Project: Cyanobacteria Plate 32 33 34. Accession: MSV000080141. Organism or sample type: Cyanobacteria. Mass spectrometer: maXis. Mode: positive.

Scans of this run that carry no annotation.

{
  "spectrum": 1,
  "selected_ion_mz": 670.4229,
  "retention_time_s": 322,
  "ms2": {"667.4717": 1.1, "670.4236": 100.0}
}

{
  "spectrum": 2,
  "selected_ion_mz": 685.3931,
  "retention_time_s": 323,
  "ms2": {"184.0755": 3.1, "366.1995": 2.4, "381.3226": 2.6, "685.3923": 100.0}
}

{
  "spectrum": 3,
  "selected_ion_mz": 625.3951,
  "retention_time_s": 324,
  "ms2": {"199.0928": 0.9, "287.1456": 0.8, "375.1985": 0.6, "605.4158": 1.1, "621.4380": 0.6, "622.0272": 0.7, "622.4433": 3.3, "623.4450": 1.3, "625.3965": 100.0}
}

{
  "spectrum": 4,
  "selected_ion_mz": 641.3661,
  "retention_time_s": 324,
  "ms2": {"184.0728": 2.5, "321.1865": 1.9, "343.1937": 3.1, "344.1954": 2.0, "641.3654": 100.0}
}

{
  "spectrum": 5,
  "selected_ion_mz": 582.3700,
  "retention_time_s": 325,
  "ms2": {"155.0673": 1.3, "171.0633": 2.3, "186.0857": 1.2, "199.0930": 1.5, "200.1005": 1.0, "243.1189": 2.4, "331.1729": 1.3, "469.2405": 1.1, "582.3710": 100.0}
}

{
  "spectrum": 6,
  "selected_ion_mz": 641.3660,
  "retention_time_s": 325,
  "ms2": {"184.0733": 2.2, "343.1938": 4.4, "597.3242": 3.6, "598.3170": 1.9, "641.3647": 100.0}
}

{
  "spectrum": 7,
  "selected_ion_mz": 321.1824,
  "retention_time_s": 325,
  "ms2": {"161.0668": 6.7, "184.0720": 4.2, "207.0530": 8.1, "233.0653": 11.1, "233.1863": 3.9, "251.0770": 8.2, "277.0992": 4.8, "321.1819": 100.0}
}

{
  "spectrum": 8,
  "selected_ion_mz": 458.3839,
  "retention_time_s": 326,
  "ms2": {"116.0716": 2.7, "236.1463": 3.0, "458.3835": 100.0}
}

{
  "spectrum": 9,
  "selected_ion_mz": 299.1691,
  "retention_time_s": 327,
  "ms2": {"139.0516": 4.0, "145.0166": 10.5, "146.0545": 5.1, "153.0633": 8.7, "161.0664": 5.3, "174.0725": 4.3, "184.0710": 7.0, "189.0469": 7.1, "207.0509": 5.5, "231.0522": 6.3, "233.0687": 11.8, "251.0796": 10.9, "257.2503": 9.9, "275.2623": 5.4, "277.0951": 8.2, "281.1653": 4.5, "295.1153": 6.2, "299.1697": 100.0}
}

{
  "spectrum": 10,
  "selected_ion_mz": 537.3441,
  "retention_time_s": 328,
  "ms2": {"111.0418": 0.8, "127.0366": 1.2, "155.0672": 0.9, "156.0762": 1.1, "171.0634": 2.5, "186.0867": 0.7, "188.0658": 0.7, "199.0943": 2.9, "215.0894": 1.6, "243.1202": 0.7, "271.1527": 1.0, "287.1475": 1.6, "303.1420": 0.8, "425.2145": 1.7, "465.2470": 1.1, "517.3629": 1.0, "534.3897": 1.0, "537.3448": 100.0}
}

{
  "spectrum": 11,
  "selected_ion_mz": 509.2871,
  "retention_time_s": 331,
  "ms2": {"133.0821": 3.0, "184.0716": 8.6, "207.0581": 3.9, "277.1548": 10.3, "429.3283": 8.0, "509.2859": 100.0}
}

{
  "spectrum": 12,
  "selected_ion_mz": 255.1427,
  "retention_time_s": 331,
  "ms2": {"145.0170": 6.7, "163.0266": 11.3, "172.0981": 5.2, "207.0539": 8.5, "233.0689": 5.6, "233.1282": 15.3, "251.0788": 12.9, "255.1434": 100.0}
}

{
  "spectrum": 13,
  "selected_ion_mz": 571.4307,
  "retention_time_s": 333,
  "ms2": {"104.1060": 12.5, "109.1038": 4.0, "116.0694": 7.6, "124.9996": 7.6, "133.0882": 7.3, "147.0817": 5.1, "184.0733": 44.8, "233.1937": 5.3, "336.3222": 4.1, "380.3133": 35.5, "381.3169": 15.4, "382.3165": 4.5, "440.3830": 4.1, "559.3879": 8.4, "568.3611": 3.7, "571.4316": 100.0}
}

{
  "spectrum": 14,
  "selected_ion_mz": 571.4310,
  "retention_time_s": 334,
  "ms2": {"104.1049": 6.4, "116.0698": 8.5, "117.0697": 6.7, "124.9989": 4.5, "133.0832": 5.0, "184.0719": 49.0, "185.0808": 5.9, "258.1095": 9.4, "282.2758": 4.3, "336.3214": 4.5, "338.3047": 3.6, "380.3156": 34.9, "381.3187": 13.4, "440.3889": 7.6, "552.3416": 6.0, "553.3386": 4.0, "559.3835": 5.3, "571.4294": 100.0}
}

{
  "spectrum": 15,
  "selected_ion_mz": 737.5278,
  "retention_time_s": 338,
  "ms2": {"316.2622": 11.8, "317.2631": 2.2, "380.2593": 100.0, "381.2621": 28.1, "382.2591": 6.5, "383.2606": 1.2, "735.4824": 1.0}
}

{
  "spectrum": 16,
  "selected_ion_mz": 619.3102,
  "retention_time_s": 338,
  "ms2": {"121.0640": 46.1, "133.0851": 33.8, "147.0792": 18.6, "149.0958": 9.4, "165.0921": 22.5, "177.1115": 17.0, "221.1394": 11.7, "233.1898": 51.8, "234.1982": 8.3, "277.2160": 35.6, "321.2374": 12.5, "322.2401": 8.1, "491.2855": 8.9, "540.0062": 8.6, "603.4088": 100.0, "604.4128": 27.2, "605.4117": 18.8, "619.3059": 18.5}
}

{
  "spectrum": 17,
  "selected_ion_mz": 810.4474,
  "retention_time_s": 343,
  "ms2": {"184.0791": 6.4, "287.1487": 6.9, "810.4442": 100.0}
}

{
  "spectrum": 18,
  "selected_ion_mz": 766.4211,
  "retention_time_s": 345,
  "ms2": {"105.0702": 10.7, "171.0627": 6.2, "184.0767": 10.8, "199.0946": 6.6, "215.0901": 8.4, "287.1498": 7.1, "309.2399": 8.8, "331.1781": 18.4, "419.2154": 6.7, "435.2101": 6.2, "762.4717": 7.3, "766.4203": 100.0}
}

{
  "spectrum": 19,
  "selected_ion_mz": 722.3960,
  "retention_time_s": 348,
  "ms2": {"142.0563": 11.4, "184.0725": 13.1, "199.0905": 16.6, "214.1213": 8.3, "227.1237": 8.2, "232.0818": 7.9, "262.1000": 8.4, "287.1468": 11.9, "316.2586": 10.5, "331.1706": 14.1, "371.1618": 14.1, "375.2060": 12.9, "380.2617": 14.4, "380.3136": 9.9, "719.3289": 11.5, "722.3942": 100.0}
}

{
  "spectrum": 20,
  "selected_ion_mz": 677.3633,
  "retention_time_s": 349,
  "ms2": {"116.0698": 4.2, "155.0710": 6.8, "184.0727": 6.0, "216.0993": 4.0, "243.1150": 6.0, "331.1720": 5.4, "349.1830": 7.8, "380.2572": 4.8, "518.3539": 7.8, "673.4184": 5.2, "674.4263": 4.1, "677.3643": 100.0}
}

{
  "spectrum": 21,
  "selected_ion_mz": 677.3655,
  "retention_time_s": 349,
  "ms2": {"117.0722": 3.2, "127.0353": 4.6, "135.0813": 5.0, "155.0676": 3.7, "171.0633": 9.7, "184.0759": 4.2, "186.0874": 5.2, "216.0957": 4.1, "243.1187": 4.7, "287.1476": 4.0, "309.2405": 4.2, "331.1698": 5.2, "349.1818": 5.1, "656.3865": 3.7, "674.3893": 5.3, "677.3636": 100.0}
}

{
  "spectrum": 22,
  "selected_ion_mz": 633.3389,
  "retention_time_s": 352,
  "ms2": {"105.0726": 5.1, "127.0324": 10.4, "142.0609": 8.2, "147.0787": 9.8, "171.0621": 14.4, "271.1509": 8.4, "287.1397": 5.5, "303.1433": 7.0, "631.3834": 6.1, "633.3386": 100.0}
}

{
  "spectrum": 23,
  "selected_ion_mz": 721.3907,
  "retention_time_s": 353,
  "ms2": {"105.0694": 4.0, "106.0724": 4.3, "133.0837": 4.8, "155.0631": 3.6, "200.1025": 4.3, "215.0954": 3.1, "232.0914": 3.4, "259.1130": 2.6, "271.1512": 4.5, "331.1760": 2.8, "371.1671": 3.6, "380.2578": 4.6, "419.2186": 4.0, "644.0060": 2.9, "717.4341": 5.8, "718.4409": 4.8, "719.4478": 3.6, "721.3919": 100.0}
}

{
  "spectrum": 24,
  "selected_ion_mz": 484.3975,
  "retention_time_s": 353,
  "ms2": {"104.1061": 4.6, "165.0878": 3.9, "165.1133": 2.9, "184.0734": 4.8, "209.1176": 5.8, "233.1861": 4.3, "359.2051": 3.0, "471.3301": 12.5, "482.2451": 5.2, "484.3983": 100.0}
}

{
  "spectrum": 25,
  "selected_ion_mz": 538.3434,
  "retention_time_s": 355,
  "ms2": {"104.1064": 12.7, "184.0718": 34.9, "271.1511": 12.6, "291.2316": 10.9, "380.3197": 7.8, "399.2208": 7.5, "425.2097": 8.5, "465.2554": 7.8, "535.3895": 7.6, "536.3732": 8.8, "538.3420": 100.0}
}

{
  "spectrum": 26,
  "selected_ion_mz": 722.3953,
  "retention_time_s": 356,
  "ms2": {"105.0737": 3.4, "125.0016": 2.9, "127.0386": 3.1, "171.0640": 2.8, "183.0949": 3.3, "184.0741": 6.4, "185.0783": 5.3, "199.0907": 3.6, "215.0929": 4.3, "271.1495": 2.7, "347.1680": 4.0, "375.1999": 3.1, "380.3174": 3.7, "391.1887": 2.9, "701.4131": 3.1, "720.3583": 4.0, "720.4476": 4.0, "722.3951": 100.0}
}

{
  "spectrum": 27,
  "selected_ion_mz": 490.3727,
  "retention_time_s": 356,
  "ms2": {"104.1077": 28.0, "133.0856": 29.7, "137.0399": 16.9, "139.0727": 28.0, "145.0974": 18.9, "165.0929": 44.1, "171.0683": 33.3, "177.1116": 34.0, "178.1138": 29.2, "235.1303": 17.6, "277.2186": 28.5, "359.2061": 54.4, "381.1869": 20.4, "471.3273": 42.3, "472.3316": 51.7, "473.3240": 18.4, "488.3589": 32.0, "490.3710": 100.0}
}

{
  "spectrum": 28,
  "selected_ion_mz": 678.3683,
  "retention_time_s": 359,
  "ms2": {"145.0973": 9.8, "186.0882": 14.3, "216.0976": 10.7, "678.3651": 100.0}
}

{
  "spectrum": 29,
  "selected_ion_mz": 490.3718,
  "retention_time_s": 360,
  "ms2": {"104.1065": 11.1, "127.0352": 9.5, "184.0756": 7.3, "233.1875": 4.8, "239.2376": 38.3, "240.2353": 8.9, "257.2450": 6.8, "313.2730": 100.0, "314.2786": 14.4, "331.2826": 57.3, "359.2026": 5.1, "360.2132": 5.3, "401.2898": 5.8, "471.3298": 4.0, "472.3310": 6.6, "490.3734": 28.2}
}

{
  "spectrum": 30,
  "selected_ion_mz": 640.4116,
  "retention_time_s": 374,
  "ms2": {"184.0770": 14.2, "380.3219": 9.8, "381.3227": 12.0, "640.4092": 100.0}
}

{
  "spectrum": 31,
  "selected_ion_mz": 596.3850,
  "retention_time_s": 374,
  "ms2": {"184.0725": 22.2, "509.2709": 24.0, "535.1830": 19.4, "594.3709": 40.2, "596.3867": 100.0}
}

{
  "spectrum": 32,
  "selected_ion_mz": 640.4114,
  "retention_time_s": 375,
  "ms2": {"184.0748": 11.8, "380.3148": 16.9, "459.2773": 31.6, "640.4093": 100.0}
}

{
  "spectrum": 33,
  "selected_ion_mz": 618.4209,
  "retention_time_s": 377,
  "ms2": {"177.1094": 24.1, "184.0738": 40.4, "289.9388": 21.4, "311.9423": 15.6, "331.9540": 32.8, "373.9649": 17.3, "391.9828": 33.3, "393.9651": 28.5, "413.9753": 18.5, "415.9712": 15.8, "477.9854": 40.1, "540.0101": 16.8, "615.4999": 16.5, "618.4216": 100.0}
}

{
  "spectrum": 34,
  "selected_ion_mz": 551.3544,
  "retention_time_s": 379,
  "ms2": {"115.0751": 2.6, "130.0865": 8.3, "134.0957": 4.2, "144.1004": 2.5, "156.0773": 3.8, "171.0625": 1.9, "215.0875": 3.3, "254.0923": 2.4, "311.1423": 3.1, "425.2138": 2.2, "465.2444": 2.0, "466.2451": 1.9, "473.1528": 2.9, "501.3572": 2.0, "548.3875": 3.5, "549.4004": 1.8, "551.3560": 100.0}
}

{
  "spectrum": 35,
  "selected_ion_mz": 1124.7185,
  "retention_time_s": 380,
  "ms2": {"238.1781": 3.7, "271.2052": 3.4, "385.1810": 4.0, "501.3504": 5.6, "974.6459": 3.6, "1124.7166": 100.0}
}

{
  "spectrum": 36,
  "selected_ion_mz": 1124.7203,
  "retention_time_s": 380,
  "ms2": {"248.1857": 3.6, "270.2048": 3.3, "275.1821": 4.0, "357.3063": 2.6, "374.2411": 3.9, "502.3482": 3.2, "974.6589": 3.3, "1103.7227": 2.7, "1121.6135": 2.9, "1124.7179": 100.0}
}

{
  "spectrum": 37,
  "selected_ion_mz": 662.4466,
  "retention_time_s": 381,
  "ms2": {"121.0654": 10.2, "133.0867": 8.3, "149.0970": 9.8, "165.0939": 11.8, "233.1906": 15.4, "259.2046": 7.2, "277.2194": 9.1, "385.1724": 8.9, "447.2563": 5.1, "559.3817": 9.1, "660.4659": 5.2, "662.4452": 100.0}
}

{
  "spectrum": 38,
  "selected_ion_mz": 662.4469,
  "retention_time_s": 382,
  "ms2": {"121.0639": 16.4, "133.0864": 11.7, "147.0805": 6.7, "165.0927": 10.4, "184.0707": 8.8, "231.1710": 4.3, "233.1896": 23.1, "259.2086": 6.2, "277.2145": 19.5, "278.2128": 8.7, "321.2456": 5.0, "385.1820": 5.4, "439.3924": 5.0, "559.3807": 5.3, "662.4449": 100.0}
}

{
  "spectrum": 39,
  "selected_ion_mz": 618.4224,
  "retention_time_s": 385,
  "ms2": {"121.0648": 11.2, "133.0856": 15.1, "135.1112": 7.2, "147.0789": 8.1, "165.0974": 6.5, "184.0720": 9.3, "233.1869": 14.6, "234.1961": 11.2, "277.2185": 12.7, "278.2227": 8.1, "289.9473": 5.3, "351.9601": 7.3, "403.2298": 5.5, "477.9887": 6.8, "515.3600": 8.4, "540.0004": 13.0, "558.0284": 7.5, "618.4194": 100.0}
}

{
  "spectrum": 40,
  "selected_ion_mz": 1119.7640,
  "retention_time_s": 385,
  "ms2": {"134.0934": 35.8, "261.1575": 35.3, "270.2053": 55.7, "275.1746": 54.7, "374.2440": 86.6, "469.3278": 95.1, "501.3531": 100.0, "502.3575": 42.8, "503.3207": 64.7, "536.3609": 36.5, "568.3958": 43.8, "600.4230": 61.1, "761.5036": 50.1, "762.5135": 44.5, "973.6591": 91.7, "974.6630": 38.9, "1102.7422": 73.0, "1103.7491": 49.9}
}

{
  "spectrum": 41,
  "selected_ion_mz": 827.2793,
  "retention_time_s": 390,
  "ms2": {"184.0715": 46.3, "489.1539": 70.3, "490.1570": 28.0, "491.1714": 66.2, "492.1728": 30.1, "517.1526": 44.2, "529.1592": 28.2, "564.1939": 23.8, "573.1804": 25.7, "707.2405": 100.0, "707.4337": 21.4, "708.2379": 25.3, "735.2350": 93.6, "736.2439": 35.4, "737.2284": 56.5, "824.5790": 27.4, "825.6135": 55.0, "827.2825": 46.7}
}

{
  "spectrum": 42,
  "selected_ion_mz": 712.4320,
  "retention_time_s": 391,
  "ms2": {"439.3864": 8.5, "708.4970": 17.6, "712.4375": 100.0}
}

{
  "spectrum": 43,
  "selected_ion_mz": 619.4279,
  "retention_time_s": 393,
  "ms2": {"133.0835": 11.8, "177.1092": 21.4, "184.0782": 11.3, "274.9284": 19.2, "277.2097": 10.9, "287.9468": 18.2, "290.9283": 12.3, "393.9722": 21.7, "405.4036": 13.1, "413.9725": 22.9, "415.9641": 18.5, "455.9945": 13.6, "457.9823": 12.1, "459.4438": 12.1, "475.9897": 17.7, "477.9875": 10.8, "540.0034": 54.1, "619.4324": 100.0}
}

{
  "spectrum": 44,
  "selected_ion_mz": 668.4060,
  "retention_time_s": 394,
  "ms2": {"184.0726": 6.9, "233.1862": 6.0, "380.3098": 7.4, "665.4744": 8.4, "666.2224": 8.2, "666.4399": 10.0, "668.4076": 100.0}
}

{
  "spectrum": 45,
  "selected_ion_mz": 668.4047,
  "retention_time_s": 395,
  "ms2": {"184.0739": 16.3, "265.2476": 8.2, "329.1558": 12.3, "455.3829": 11.6, "530.1893": 8.2, "665.4313": 13.4, "665.4716": 15.8, "666.4608": 21.4, "668.4045": 100.0}
}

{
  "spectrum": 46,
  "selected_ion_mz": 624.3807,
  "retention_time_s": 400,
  "ms2": {"95.0854": 15.4, "121.0988": 9.9, "331.9494": 11.1, "353.9565": 8.3, "380.3176": 8.1, "382.2703": 10.0, "387.4028": 18.4, "405.4071": 21.4, "413.9722": 10.9, "423.4225": 12.3, "459.4406": 30.4, "460.4440": 17.8, "461.4397": 9.1, "477.9854": 12.2, "540.0015": 11.2, "558.0295": 9.7, "622.0281": 100.0, "624.3724": 30.4}
}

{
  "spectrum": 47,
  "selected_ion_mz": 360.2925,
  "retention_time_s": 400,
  "ms2": {"105.0361": 32.0, "106.0376": 2.8, "107.0290": 5.0, "109.1053": 2.7, "122.0639": 7.2, "201.1363": 3.0, "239.2353": 2.7, "296.2951": 100.0, "297.2973": 34.4, "360.2907": 43.9}
}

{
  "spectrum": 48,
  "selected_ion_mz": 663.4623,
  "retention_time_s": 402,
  "ms2": {"184.0707": 13.5, "209.1159": 4.5, "233.1895": 9.5, "380.3219": 6.2, "382.2754": 11.2, "660.5231": 9.1, "661.4478": 5.2, "663.4631": 100.0}
}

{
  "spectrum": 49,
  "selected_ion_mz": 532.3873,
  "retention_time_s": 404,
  "ms2": {"393.3262": 26.0, "473.2986": 38.8, "530.3672": 30.4, "530.4088": 55.8, "532.3834": 100.0}
}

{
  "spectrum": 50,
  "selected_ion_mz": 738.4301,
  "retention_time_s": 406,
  "ms2": {"103.0184": 6.9, "133.0845": 10.4, "145.0665": 10.3, "147.0473": 51.6, "184.0713": 8.7, "189.0930": 11.2, "191.0730": 26.5, "193.0749": 7.8, "221.0874": 9.4, "235.1039": 9.9, "239.0932": 21.0, "240.0969": 9.4, "241.0964": 9.7, "279.1272": 7.1, "382.2728": 7.2, "541.3050": 24.4, "542.3063": 8.3, "738.4315": 100.0}
}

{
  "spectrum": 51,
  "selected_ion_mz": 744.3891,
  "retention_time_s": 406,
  "ms2": {"382.2679": 12.8, "543.3129": 7.4, "740.4177": 19.3, "740.5235": 8.9, "741.4305": 10.0, "742.4490": 9.4, "744.3869": 100.0}
}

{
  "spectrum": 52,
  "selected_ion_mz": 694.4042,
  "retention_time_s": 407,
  "ms2": {"103.0208": 11.6, "133.0842": 9.9, "145.0658": 10.3, "147.0468": 99.4, "148.0489": 7.7, "161.0996": 9.7, "165.0555": 9.4, "184.0731": 16.4, "189.0934": 9.0, "191.0744": 20.6, "192.0730": 8.2, "221.0820": 11.2, "235.1041": 10.5, "239.0957": 22.8, "249.1570": 8.2, "497.2763": 53.1, "498.2846": 17.4, "694.4042": 100.0}
}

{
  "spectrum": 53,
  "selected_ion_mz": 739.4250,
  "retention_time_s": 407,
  "ms2": {"103.0226": 4.9, "147.0477": 11.0, "184.0717": 4.0, "221.0851": 3.6, "239.0927": 6.1, "541.3019": 6.8, "721.4106": 3.0, "737.3980": 3.1, "739.4219": 100.0}
}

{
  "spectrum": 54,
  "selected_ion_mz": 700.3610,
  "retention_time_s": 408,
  "ms2": {"145.0788": 4.6, "147.0471": 4.3, "148.0475": 4.3, "155.0697": 6.1, "173.0883": 3.4, "184.0767": 3.7, "259.1165": 4.6, "696.4106": 4.9, "697.4370": 5.2, "698.4132": 4.7, "700.3602": 100.0}
}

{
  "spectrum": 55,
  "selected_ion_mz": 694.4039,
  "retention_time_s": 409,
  "ms2": {"103.0215": 10.9, "133.0835": 11.2, "145.0668": 13.9, "147.0473": 67.9, "148.0466": 7.3, "184.0707": 15.4, "189.0921": 8.3, "191.0714": 17.4, "192.0769": 8.1, "221.0841": 14.0, "223.0891": 6.7, "235.0994": 16.8, "236.1022": 8.4, "239.0944": 25.0, "239.1256": 7.0, "240.0952": 10.7, "497.2753": 36.9, "694.4033": 100.0}
}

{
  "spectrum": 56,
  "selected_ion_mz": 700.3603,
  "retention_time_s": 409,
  "ms2": {"133.0811": 5.8, "147.0481": 11.1, "152.0478": 5.6, "155.0712": 13.8, "184.0718": 8.9, "345.1630": 9.5, "431.1927": 5.7, "517.2347": 8.6, "685.5001": 5.8, "696.4089": 5.7, "697.4161": 10.5, "697.9859": 6.9, "698.4302": 7.1, "698.4748": 7.9, "700.3577": 100.0}
}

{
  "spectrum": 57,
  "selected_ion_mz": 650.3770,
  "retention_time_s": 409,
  "ms2": {"103.0220": 9.9, "145.0670": 13.1, "147.0466": 79.7, "149.0438": 11.4, "184.0717": 22.6, "189.0947": 15.7, "191.0735": 25.2, "221.0827": 7.7, "235.0976": 12.8, "239.0948": 26.8, "241.0908": 6.8, "411.2009": 8.6, "439.3849": 9.3, "453.2503": 58.9, "454.2549": 15.5, "455.2490": 8.6, "648.4760": 8.1, "650.3788": 100.0}
}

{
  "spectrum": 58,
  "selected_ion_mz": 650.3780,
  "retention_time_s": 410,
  "ms2": {"103.0202": 20.0, "121.0310": 7.1, "133.0842": 6.9, "145.0685": 11.0, "147.0472": 100.0, "148.0472": 9.5, "184.0711": 18.9, "189.0928": 12.1, "191.0727": 18.8, "192.0742": 7.2, "221.0829": 13.5, "235.0977": 7.9, "239.0934": 23.3, "240.0970": 7.9, "453.2495": 45.0, "454.2567": 17.4, "455.2497": 6.9, "650.3781": 63.7}
}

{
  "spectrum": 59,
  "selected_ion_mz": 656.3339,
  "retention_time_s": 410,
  "ms2": {"142.9366": 4.9, "147.0503": 4.5, "149.0459": 2.9, "184.0734": 5.1, "206.1488": 2.9, "254.1019": 4.2, "380.3120": 4.4, "455.2518": 3.9, "653.3795": 8.0, "654.3798": 8.0, "656.3324": 100.0}
}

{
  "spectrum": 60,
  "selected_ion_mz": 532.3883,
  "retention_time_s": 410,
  "ms2": {"104.1055": 8.5, "530.4025": 14.6, "532.3892": 100.0}
}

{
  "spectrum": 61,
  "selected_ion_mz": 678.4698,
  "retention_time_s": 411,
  "ms2": {"125.0004": 7.1, "133.0866": 4.5, "147.0477": 5.2, "184.0735": 100.0, "185.0738": 6.8, "380.3182": 5.0, "382.2744": 8.5, "675.5004": 7.6, "676.4935": 6.2, "678.4665": 64.7}
}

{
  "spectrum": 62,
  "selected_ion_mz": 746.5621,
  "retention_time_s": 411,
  "ms2": {"117.0896": 6.4, "133.0859": 27.7, "177.1116": 19.4, "184.0741": 10.4, "310.1289": 4.9, "311.2561": 4.9, "449.2550": 3.5, "547.3336": 24.1, "729.5436": 7.7, "730.5535": 4.8, "731.5241": 5.1, "743.3848": 8.0, "744.3940": 6.9, "746.5616": 100.0}
}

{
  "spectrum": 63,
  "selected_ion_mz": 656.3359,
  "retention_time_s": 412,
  "ms2": {"105.0702": 10.4, "133.0882": 5.9, "147.0460": 9.9, "163.1516": 5.9, "184.0728": 8.1, "653.4019": 10.4, "653.4955": 9.0, "654.3710": 14.6, "654.4739": 9.1, "656.3367": 100.0}
}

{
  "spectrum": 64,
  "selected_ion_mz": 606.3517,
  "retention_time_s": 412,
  "ms2": {"103.0206": 10.0, "133.0874": 9.2, "145.0680": 17.9, "147.0465": 100.0, "184.0719": 13.4, "189.0949": 9.3, "191.0724": 49.8, "221.0841": 10.6, "233.1235": 12.5, "235.1009": 19.7, "239.0943": 25.5, "279.1246": 22.1, "367.1825": 9.3, "380.3146": 9.5, "409.2248": 76.4, "410.2301": 27.7, "604.4335": 10.6, "606.3514": 63.8}
}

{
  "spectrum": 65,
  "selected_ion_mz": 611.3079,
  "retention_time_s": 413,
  "ms2": {"103.0212": 2.1, "147.0461": 2.3, "148.0488": 1.9, "149.0465": 1.9, "184.0747": 3.2, "228.0358": 1.4, "236.1009": 2.6, "240.0966": 1.4, "280.1300": 1.2, "380.3126": 2.8, "409.2234": 5.0, "410.2301": 3.0, "412.2311": 1.4, "573.3163": 1.6, "608.3473": 4.4, "608.4656": 2.7, "609.3975": 3.7, "611.3071": 100.0}
}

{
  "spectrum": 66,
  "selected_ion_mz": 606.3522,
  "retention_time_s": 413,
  "ms2": {"101.0425": 6.9, "103.0210": 11.7, "117.0734": 6.4, "145.0676": 10.3, "147.0466": 83.9, "148.0498": 10.5, "189.0928": 12.7, "191.0736": 19.0, "221.0851": 16.3, "235.1025": 12.7, "239.0942": 18.8, "279.1250": 10.7, "367.1758": 9.6, "368.1840": 6.4, "380.3152": 8.3, "409.2263": 100.0, "410.2265": 22.3, "606.3513": 63.1}
}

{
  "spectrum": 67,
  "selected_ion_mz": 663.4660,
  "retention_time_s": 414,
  "ms2": {"133.0871": 1.3, "184.0743": 1.5, "321.2453": 0.6, "380.3138": 0.7, "459.2765": 1.0, "460.2820": 1.6, "461.2841": 1.6, "481.2585": 0.7, "659.5146": 1.3, "660.4362": 1.5, "660.5181": 4.8, "661.5114": 1.8, "663.4666": 100.0}
}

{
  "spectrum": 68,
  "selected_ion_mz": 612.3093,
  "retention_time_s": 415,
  "ms2": {"133.0868": 10.5, "177.1107": 7.1, "191.0833": 5.4, "192.0784": 7.1, "221.1383": 7.8, "415.2503": 12.7, "597.4485": 17.6, "609.3908": 14.7, "612.3073": 100.0}
}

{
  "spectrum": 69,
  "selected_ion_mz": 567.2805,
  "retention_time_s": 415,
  "ms2": {"105.0693": 3.2, "133.0838": 2.2, "191.0856": 2.5, "254.1349": 2.6, "365.1967": 2.2, "366.2030": 3.3, "367.2025": 4.5, "371.2246": 4.5, "383.3195": 2.5, "384.3326": 2.2, "553.4332": 6.2, "565.3723": 6.6, "567.2799": 100.0}
}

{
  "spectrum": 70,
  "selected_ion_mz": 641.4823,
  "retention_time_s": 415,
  "ms2": {"133.0851": 29.7, "177.1129": 33.2, "178.1217": 3.2, "184.0702": 8.5, "221.1368": 22.8, "283.1699": 5.5, "309.2007": 8.6, "327.2060": 3.5, "353.2211": 5.3, "371.2259": 5.5, "427.3457": 4.1, "459.2797": 100.0, "460.2846": 37.5, "461.2863": 3.8, "641.4796": 3.8}
}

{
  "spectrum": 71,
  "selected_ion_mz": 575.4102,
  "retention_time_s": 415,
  "ms2": {"105.0703": 10.9, "121.0615": 3.7, "184.0762": 3.7, "277.2092": 4.3, "349.1646": 5.5, "395.3295": 7.5, "396.3348": 6.9, "413.3405": 6.5, "572.4372": 5.3, "575.4119": 100.0}
}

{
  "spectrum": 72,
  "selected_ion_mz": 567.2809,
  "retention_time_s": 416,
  "ms2": {"254.1032": 3.9, "337.1064": 5.1, "366.2050": 4.6, "371.2258": 3.9, "384.3313": 3.0, "553.4351": 7.8, "565.3716": 4.0, "567.2803": 100.0}
}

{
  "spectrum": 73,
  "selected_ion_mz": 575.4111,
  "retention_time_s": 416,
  "ms2": {"135.0802": 5.8, "572.3710": 6.6, "573.4801": 11.0, "575.4109": 100.0}
}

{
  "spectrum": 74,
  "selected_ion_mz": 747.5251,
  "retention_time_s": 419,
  "ms2": {"184.0722": 11.2, "529.4352": 6.6, "600.4737": 7.7, "646.4819": 8.5, "647.4566": 5.4, "685.5333": 6.9, "686.5279": 10.5, "703.4918": 4.5, "743.3761": 5.6, "743.5323": 4.3, "745.3697": 5.6, "747.5242": 100.0}
}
